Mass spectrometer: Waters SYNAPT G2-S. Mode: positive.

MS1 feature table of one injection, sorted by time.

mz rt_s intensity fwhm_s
471.169 306 2.9e2 36
302.076 306 2.4e2 31
278.103 306 2.3e2 20
385.147 309 2.3e3 16
181.086 309 2.1e3 20
409.183 309 8.4e2 56
179.917 309 5.3e2 84
298.170 309 4.8e2 28
221.115 309 3.8e2 23
116.975 309 3.4e2 125
232.986 309 2.7e2 28
114.966 309 2.5e2 40
190.933 314 2.3e3 174
268.911 314 2.0e3 73
125.987 314 1.7e3 235
126.972 314 1.3e3 227
151.923 314 1.3e3 92
218.928 314 1.2e3 97
498.211 314 1.1e3 31
245.894 314 1.1e3 68
467.185 314 1.1e3 15
223.907 314 9.2e2 81
250.900 314 6.5e2 149
145.930 314 4.5e2 64
187.128 314 4.4e2 76
192.922 314 2.8e2 44
233.078 317 1.3e3 12
383.131 317 1.3e3 20
167.917 317 9.2e2 109
191.941 317 7.4e2 121
192.949 317 7.3e2 96
214.918 317 5.1e2 105
116.951 317 4.9e2 84
184.885 317 4.2e2 71
309.937 317 4.0e2 69
288.921 317 2.8e2 36
279.863 317 2.8e2 36
207.102 321 1.2e3 12
208.944 321 1.2e3 61
142.967 321 1.0e3 169
209.939 321 8.8e2 76
131.951 321 5.7e2 169
286.922 321 5.6e2 20
357.843 321 2.7e2 20
102.013 321 2.0e2 36
239.059 325 1.4e3 35
370.221 325 1.0e3 23
159.957 325 9.4e2 89
114.972 325 8.2e2 108
567.295 325 7.5e2 32
293.145 325 6.9e2 23
237.935 325 6.5e2 44
277.143 325 5.8e2 36
156.042 325 4.1e2 49
407.131 329 2.3e3 25
245.077 329 8.8e2 43
196.913 329 6.5e2 64
316.212 329 5.5e2 28
133.065 334 2.1e3 16
137.097 334 1.9e3 23
205.122 334 1.6e3 20
141.959 334 1.2e3 198
267.057 334 9.8e2 12
124.086 334 8.6e2 25
107.050 334 7.8e2 25
209.928 334 5.4e2 96
207.113 334 3.4e2 44
195.088 334 3.2e2 40
473.198 337 2.2e3 20
425.141 337 2.0e3 20
414.269 337 7.8e2 37
343.132 342 1.4e3 20
410.149 342 9.2e2 40
117.935 342 8.1e2 64
179.064 342 4.6e2 40
346.259 345 6.0e2 33
486.231 349 2.0e3 20
373.146 349 1.2e3 12
415.156 349 8.2e2 37
187.126 349 4.4e2 48
149.060 354 1.2e3 28
409.183 354 9.9e2 20
193.086 354 7.2e2 37
341.120 357 1.9e3 37
283.151 357 1.5e3 24
239.127 357 1.3e3 24
367.172 357 8.7e2 25
194.119 357 7.4e2 32
117.960 357 4.7e2 41
435.162 362 2.4e3 66
187.112 362 2.3e3 17
217.123 362 1.8e3 46
183.117 362 1.1e3 91
308.149 362 7.9e2 28
455.225 366 2.0e3 25
309.131 366 2.0e3 41
467.187 366 1.9e3 29
236.169 366 1.2e3 32
135.081 370 2.0e3 45
149.133 370 1.7e3 83
